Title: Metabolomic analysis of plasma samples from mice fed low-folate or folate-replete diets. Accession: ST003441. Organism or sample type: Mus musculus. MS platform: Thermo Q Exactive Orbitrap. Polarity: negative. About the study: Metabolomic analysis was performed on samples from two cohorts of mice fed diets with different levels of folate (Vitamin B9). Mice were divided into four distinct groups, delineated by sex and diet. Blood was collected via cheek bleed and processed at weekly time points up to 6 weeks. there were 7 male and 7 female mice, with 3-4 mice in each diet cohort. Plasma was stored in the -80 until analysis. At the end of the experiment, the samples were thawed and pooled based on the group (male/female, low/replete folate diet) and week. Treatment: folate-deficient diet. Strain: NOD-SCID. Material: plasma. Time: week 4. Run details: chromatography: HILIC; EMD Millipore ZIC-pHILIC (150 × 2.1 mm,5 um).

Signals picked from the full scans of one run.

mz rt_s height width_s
239.166 109 3.1e6 9
291.125 109 2.5e6 13
197.155 109 1.9e6 9
269.213 109 1.1e6 15
267.197 109 7.1e5 13
239.060 109 7.0e5 9
477.283 109 6.4e5 20
291.037 109 5.6e5 8
584.359 110 1.6e7 28
628.329 110 5.0e6 22
524.279 110 2.7e6 20
195.140 110 1.5e6 9
215.166 110 9.5e5 9
619.292 110 9.5e5 18
278.249 110 8.8e5 16
481.237 110 8.6e5 20
461.268 110 7.8e5 24
542.327 110 6.5e5 17
602.312 110 5.3e5 18
582.344 111 1.0e7 25
604.327 111 8.5e6 22
437.269 111 3.6e6 26
459.253 111 2.1e6 23
457.237 111 1.7e6 21
213.150 111 1.6e6 9
185.155 111 1.4e6 11
518.326 111 1.3e6 22
385.224 111 1.2e6 11
152.996 111 7.0e5 23
433.237 112 7.8e6 23
500.279 112 2.8e6 20
478.295 112 9.8e5 21
313.239 112 7.9e5 10
435.253 113 5.0e6 25
606.344 113 2.2e6 25
480.311 113 2.2e6 22
183.140 113 8.3e5 8
243.197 113 7.9e5 15
453.283 113 6.6e5 17
522.358 113 6.6e5 23
180.019 113 6.0e5 23
251.166 113 5.9e5 10
488.279 113 5.8e5 21
476.279 114 2.3e6 21
193.124 114 1.4e6 8
468.250 114 5.7e5 20
580.328 116 3.2e7 23
583.347 116 3.5e6 24
169.124 116 3.2e6 9
226.145 116 1.0e6 8
187.134 116 9.1e5 13
464.278 116 8.2e5 23
185.119 116 4.9e5 10
556.328 117 4.6e7 23
157.124 117 1.7e7 7
409.237 117 1.2e7 23
165.041 117 2.9e6 7
452.279 117 2.6e6 20
494.326 117 2.0e6 23
554.312 117 1.5e6 20
460.259 117 1.2e6 23
253.145 117 8.4e5 15
270.208 117 7.3e5 10
359.191 117 6.6e5 8
928.575 117 5.0e5 16
171.139 118 1.4e7 10
167.108 118 1.7e6 8
307.065 118 5.6e5 11
498.290 118 5.0e5 10
165.092 119 6.0e6 8
222.114 120 9.2e5 8
221.082 120 6.9e5 7
143.108 121 1.3e7 8
311.224 121 5.0e5 9
155.108 123 1.3e6 7
163.077 123 5.1e5 7
200.130 124 2.1e6 7
242.177 126 2.5e7 8
198.114 126 3.2e6 7
141.092 127 9.6e5 10
129.092 128 1.6e7 6
514.285 128 8.8e5 8
391.286 128 8.1e5 8
187.008 128 6.6e5 7
186.114 128 5.7e5 6
171.103 129 3.8e6 6
159.103 129 9.3e5 7
293.177 129 7.6e5 249
285.208 129 5.4e5 7
228.161 131 2.5e6 6
378.243 131 1.7e6 8
237.125 131 1.3e6 12
283.192 131 7.9e5 6
256.156 131 5.8e5 6
115.077 132 1.4e7 6
129.056 132 1.2e7 15
172.098 132 6.1e6 5
300.183 132 4.6e6 5
309.102 132 2.5e6 6
300.194 132 2.4e6 6
257.176 132 1.9e6 5
407.282 132 1.5e6 6
242.140 132 1.3e6 5
281.177 132 7.7e5 5
214.145 132 6.8e5 5
255.161 132 6.7e5 6
241.145 132 6.5e5 7
216.088 133 4.6e6 7
170.046 133 1.9e6 8
128.036 133 1.4e6 8
825.740 133 1.3e6 8
206.083 136 1.3e6 20
172.992 146 9.6e6 5
222.027 148 3.0e6 31
131.072 148 5.2e5 6
91.022 153 2.1e6 15
192.067 155 2.8e6 29
131.072 159 7.9e5 20
165.056 159 5.0e5 20
91.022 166 9.6e5 49
115.040 170 2.8e6 15
202.073 170 6.9e5 33
101.061 173 1.3e6 24
279.996 179 7.8e5 11
125.036 180 7.3e5 14
178.051 181 2.4e6 18
190.055 181 9.2e5 20
117.056 184 7.3e5 5
121.030 185 3.0e6 14
217.018 185 6.7e5 11
166.055 186 2.6e6 62
117.056 194 2.0e6 17
176.039 199 4.8e5 23
166.055 204 2.7e6 23
124.992 205 1.3e6 5
202.052 206 1.6e6 15
124.992 208 1.4e6 7
183.067 213 5.1e5 12
87.045 217 8.9e5 21
166.055 218 2.7e6 8
94.981 235 3.5e6 7
279.996 236 3.9e6 14
166.055 237 2.9e6 18
111.020 237 6.4e5 12
204.067 242 2.9e6 15
94.981 243 3.7e6 11
91.022 243 8.6e5 33
212.003 244 2.2e7 13
179.035 248 1.2e6 19
222.078 253 6.1e5 23
94.981 256 3.7e6 6
146.909 256 9.1e5 6
103.040 257 3.1e6 19
87.009 259 2.3e6 5
146.909 260 9.0e5 7
128.036 263 6.9e5 8
94.981 264 3.8e6 13
87.009 266 7.0e6 6
91.022 273 8.6e5 55
166.055 276 2.9e6 39
128.036 279 1.7e6 19
94.981 280 3.8e6 8
218.104 282 1.3e6 30
112.052 282 8.6e5 14
94.981 285 3.8e6 8
164.072 286 1.3e6 5
174.099 291 1.8e6 6
166.055 292 2.8e6 14
166.018 292 6.3e5 5
111.020 293 6.8e5 6
243.063 299 6.6e5 17
111.020 300 1.1e6 15
164.072 301 1.4e7 18
408.142 301 6.5e5 14
147.046 301 6.5e5 18
173.096 301 5.5e5 19
166.018 304 4.8e6 19
174.099 305 6.8e6 20
123.902 306 5.3e5 43
181.051 307 3.5e6 18
245.078 308 5.6e5 19
166.055 310 2.9e6 12
196.029 313 8.6e5 18
76.970 313 4.8e5 40
91.040 320 1.0e6 14
166.055 321 3.1e6 9
103.040 323 3.7e6 14
94.981 324 3.9e6 38
91.022 326 8.1e5 32
89.025 327 2.1e6 7
137.105 330 7.1e5 5
89.025 334 3.9e7 5
94.981 336 3.9e6 9
201.058 336 8.6e5 9
132.868 336 6.0e5 66
89.025 337 1.2e8 5
170.997 337 4.9e5 144
137.105 338 4.2e6 7
189.058 338 5.4e5 12
166.055 339 3.5e6 33
94.981 340 3.7e6 18
192.999 341 9.9e5 22
826.408 341 7.9e5 58
223.799 341 5.5e5 48
270.976 343 6.2e6 20
137.105 343 5.4e6 12
269.979 343 1.7e6 20
271.975 343 7.6e5 18
348.954 343 5.1e5 17
366.964 343 4.8e5 18
130.088 344 2.3e7 17
288.987 344 2.8e6 20
89.022 345 2.4e6 8
89.020 345 1.1e6 14
89.020 345 5.6e5 23
89.047 346 1.4e6 7
89.002 347 1.7e6 14
287.990 347 7.6e5 18
89.046 348 1.6e6 10
89.033 348 5.0e5 15
115.021 349 1.7e6 18
221.013 349 1.5e6 17
89.025 351 4.5e8 9
187.042 351 1.3e8 17
186.046 351 3.3e7 17
90.028 351 1.5e7 17
87.009 351 1.2e6 17
123.902 352 6.7e5 30
89.029 353 7.3e5 12
826.742 353 6.1e5 81
187.050 354 1.4e6 15
89.047 354 1.2e6 6
187.053 354 7.2e5 13
114.936 354 5.3e5 103
89.025 358 1.8e8 5
201.058 358 7.5e5 12
103.040 359 1.9e6 9
89.025 363 5.2e7 8
91.022 365 8.1e5 5
91.022 368 7.3e5 5
89.025 370 2.4e7 8
137.105 370 4.9e6 12
267.074 373 2.4e6 16
148.044 374 8.1e5 5
196.073 377 1.2e6 15
148.044 379 2.8e6 6
154.058 380 1.5e6 6
91.022 380 8.3e5 16
119.035 380 7.2e5 14
149.046 380 6.0e5 6
132.868 382 1.4e6 26
148.044 383 4.1e6 11
111.020 383 1.7e6 6
134.049 383 6.5e5 8
128.036 384 1.3e7 14
154.058 384 2.0e6 11
155.010 384 1.8e6 13
302.001 384 8.5e5 16
91.022 384 7.8e5 13
414.172 384 6.2e5 18
203.083 386 2.3e7 15
377.049 386 1.6e6 16
429.156 386 8.5e5 14
116.051 386 6.5e5 15
139.052 386 5.6e5 15
134.866 387 1.0e6 53
139.007 387 4.8e5 55
225.065 389 8.0e5 23
89.025 390 7.8e6 7
408.092 390 8.4e5 19
170.997 395 5.5e5 138
495.120 399 5.2e5 22
163.062 400 1.6e6 4
187.073 401 1.2e6 14
124.992 402 2.7e6 4
166.055 403 3.2e6 62
242.079 403 5.6e5 14
164.065 404 1.0e6 5
91.022 404 7.8e5 18
137.036 408 1.2e6 6
163.062 409 2.7e7 7
124.992 409 2.5e7 7
119.035 409 2.4e6 14
146.046 409 1.1e6 14
327.131 410 2.2e6 12
223.029 410 7.4e5 19
185.044 410 5.1e5 14
101.025 410 5.0e5 13
291.090 412 6.7e5 9
137.036 413 1.7e6 5
189.041 415 2.5e6 14
91.022 416 7.6e5 4
243.063 419 5.1e6 15
153.031 419 5.3e5 14
89.025 422 4.3e6 30
94.981 422 3.9e6 40
155.047 422 7.3e5 13
123.902 428 9.4e5 69
868.840 429 6.4e5 41
868.697 429 6.2e5 40
293.115 429 4.7e5 15
166.055 430 3.1e6 17
259.130 430 1.1e6 17
868.552 432 6.1e5 41
868.983 432 5.0e5 45
116.072 434 1.7e7 14
122.086 434 1.6e6 13
123.902 435 1.1e6 12
152.996 440 9.4e5 5
129.020 440 4.9e5 50
166.055 442 3.0e6 5
89.025 445 3.1e6 31
120.070 445 8.7e5 5
152.996 447 2.2e6 11
114.056 451 5.6e6 12
120.070 451 1.6e6 9
123.902 458 1.1e6 20
194.869 458 6.5e5 158
376.072 460 5.4e5 14
391.155 461 6.8e5 15
180.067 462 1.9e7 13
354.033 462 2.1e6 14
383.124 462 1.6e6 12
202.049 462 9.2e5 18
393.151 462 8.3e5 12
179.057 462 7.5e5 19
364.060 462 5.2e5 15
105.019 462 5.2e5 5
190.094 464 5.1e6 13
123.902 466 1.1e6 37
105.019 466 6.3e5 11
149.046 467 6.2e5 17
89.025 473 2.6e6 6
205.833 476 7.0e5 111
196.867 476 5.4e5 161
277.087 482 8.2e5 11
203.835 485 6.3e5 111
172.958 486 1.4e6 83
166.055 488 2.8e6 41
135.030 488 2.3e6 7
154.948 488 7.6e5 39
167.021 490 5.8e5 4
76.970 490 4.8e5 120
173.094 491 5.7e5 12
164.039 496 6.4e5 9
94.981 498 4.2e6 26
167.021 499 3.0e7 6
335.050 501 1.2e7 8
245.115 501 5.8e5 11
168.025 503 1.8e6 12
189.004 503 6.2e5 11
169.850 504 6.0e5 7
123.902 505 1.6e6 8
222.765 505 5.0e5 8
214.833 505 4.9e5 124
245.044 506 1.3e6 12
270.946 506 1.0e6 13
165.041 506 8.4e5 11
125.900 506 7.8e5 9
223.799 506 5.9e5 9
132.868 507 2.4e6 5
134.866 507 2.3e6 4
78.919 507 1.1e6 6
135.030 508 1.3e7 12
178.816 508 1.8e6 12
323.080 508 1.4e6 11
167.837 508 1.1e6 4
176.818 508 1.1e6 12
213.785 508 4.8e5 7
279.053 510 1.6e6 7
80.917 510 1.4e6 8
180.813 510 8.3e5 12
239.004 510 5.5e5 16
167.837 511 1.4e6 9
171.832 511 9.1e5 12
214.784 511 5.5e5 8
169.834 512 1.9e6 11
134.866 513 7.4e6 15
136.863 513 2.4e6 30
78.919 513 1.4e6 8
254.883 513 5.8e5 9
252.885 513 5.0e5 9
228.088 513 4.8e5 8
132.868 514 6.7e6 15
226.997 514 5.2e6 11
157.037 514 2.2e6 14
170.834 514 1.5e6 12
168.837 514 9.3e5 13
172.830 514 8.2e5 13
173.010 514 6.6e5 11
142.999 514 6.3e5 12
99.009 514 4.9e5 12
258.983 515 9.5e5 7
96.970 515 8.8e5 6
208.935 517 3.0e6 9
210.932 517 1.1e6 9
312.909 517 5.3e5 9
198.089 519 1.4e6 11
286.913 519 1.0e6 13
361.008 520 2.0e6 10
